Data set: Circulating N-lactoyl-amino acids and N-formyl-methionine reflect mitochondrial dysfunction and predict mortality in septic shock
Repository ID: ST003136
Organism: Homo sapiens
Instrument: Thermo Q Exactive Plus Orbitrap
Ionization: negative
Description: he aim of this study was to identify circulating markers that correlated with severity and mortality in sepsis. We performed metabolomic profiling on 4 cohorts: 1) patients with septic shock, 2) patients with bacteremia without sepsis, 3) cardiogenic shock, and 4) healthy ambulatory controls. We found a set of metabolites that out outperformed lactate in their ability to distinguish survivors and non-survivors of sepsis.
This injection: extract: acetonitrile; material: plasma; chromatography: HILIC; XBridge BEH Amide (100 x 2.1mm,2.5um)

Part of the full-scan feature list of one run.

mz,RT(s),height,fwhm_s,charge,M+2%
164.836,195,2.3e5,12,-,-
167.837,195,2.2e5,14,-,-
326.760,195,2.1e5,10,-,-
445.078,195,2.1e5,13,-,-
222.077,195,2.0e5,12,-,-
254.071,195,1.8e5,13,-,-
80.917,195,1.8e5,8,-,-
162.023,195,1.7e5,13,-,-
282.778,195,1.7e5,10,-,-
137.892,195,1.6e5,18,-,-
279.099,195,1.5e5,12,-,-
342.734,195,1.5e5,8,-,-
219.037,195,1.5e5,10,-,-
311.078,195,1.3e5,12,-,-
111.009,195,1.3e5,19,-,-
311.070,195,1.3e5,10,-,-
520.129,195,1.2e5,12,-,-
191.008,195,9.1e4,14,-,-
181.058,195,8.8e4,8,-,-
384.718,195,8.7e4,8,-,-
386.716,195,8.4e4,8,-,-
228.993,195,7.8e4,14,-,-
129.069,195,7.5e4,12,-,-
449.091,195,7.1e4,15,-,-
402.690,195,7.1e4,7,-,-
231.099,195,6.6e4,9,-,-
259.027,195,6.6e4,7,-,-
236.057,195,5.7e4,7,-,-
282.033,195,5.6e4,6,-,-
175.098,195,4.7e4,12,-,-
162.839,197,8.7e5,9,-,-
268.801,197,7.6e5,10,-,-
255.135,197,6.5e5,16,1,-
108.902,197,6.2e5,14,-,-
110.899,197,4.5e5,14,-,-
266.804,197,4.4e5,12,-,-
419.112,197,4.0e5,9,1,34
135.895,197,3.8e5,18,-,-
261.087,197,3.2e5,7,-,-
115.004,197,2.9e5,18,-,-
291.075,197,2.8e5,9,-,-
212.839,197,2.6e5,10,-,-
123.902,197,1.9e5,26,-,-
272.795,197,1.9e5,10,-,-
275.036,197,1.7e5,12,-,-
199.002,197,1.5e5,10,-,-
324.763,197,1.5e5,9,-,-
336.160,197,1.3e5,9,-,-
329.152,197,1.1e5,12,-,-
262.013,197,1.1e5,6,-,-
227.062,197,1.1e5,7,-,-
440.139,197,1.0e5,8,-,-
257.151,197,9.7e4,13,-,-
196.048,197,9.6e4,10,-,-
260.114,197,9.3e4,13,-,-
293.073,197,9.0e4,8,-,-
738.263,197,8.4e4,9,-,-
273.057,197,8.3e4,9,-,-
257.044,197,8.3e4,7,-,-
342.078,197,8.0e4,12,-,-
298.060,197,7.8e4,9,-,-
204.055,197,7.5e4,7,-,-
327.067,197,7.4e4,13,-,-
134.047,197,7.3e4,22,-,-
330.754,197,7.0e4,8,-,-
161.842,197,6.2e4,19,-,-
101.061,198,1.0e6,26,-,-
263.064,198,7.8e5,10,-,-
188.093,198,7.1e5,14,1,-
217.027,198,4.2e5,10,1,29
182.013,198,3.4e5,15,-,-
225.065,198,3.1e5,8,-,-
265.061,198,2.5e5,12,-,-
158.939,198,2.4e5,16,-,-
293.081,198,2.1e5,28,-,-
267.135,198,2.1e5,13,-,-
243.028,198,1.9e5,8,-,-
328.757,198,1.8e5,10,-,-
334.118,198,1.4e5,8,-,-
130.957,198,1.4e5,31,-,-
693.234,198,1.3e5,13,-,-
215.033,198,1.2e5,10,-,-
200.033,198,1.2e5,7,-,-
300.068,198,1.1e5,13,-,-
142.015,198,1.1e5,13,-,-
279.111,198,1.0e5,14,-,-
240.028,198,1.0e5,9,-,-
398.104,198,1.0e5,14,-,-
182.032,198,9.4e4,14,-,-
238.109,198,9.0e4,20,-,-
381.156,198,8.9e4,15,-,-
301.052,198,8.5e4,14,-,-
135.971,198,7.6e4,14,-,-
251.004,198,7.3e4,12,-,-
288.770,198,6.7e4,8,-,-
327.100,198,6.6e4,12,-,-
388.062,198,6.5e4,13,-,-
501.227,198,6.5e4,8,-,-
340.737,198,6.4e4,7,-,-
531.273,198,5.7e4,13,-,-
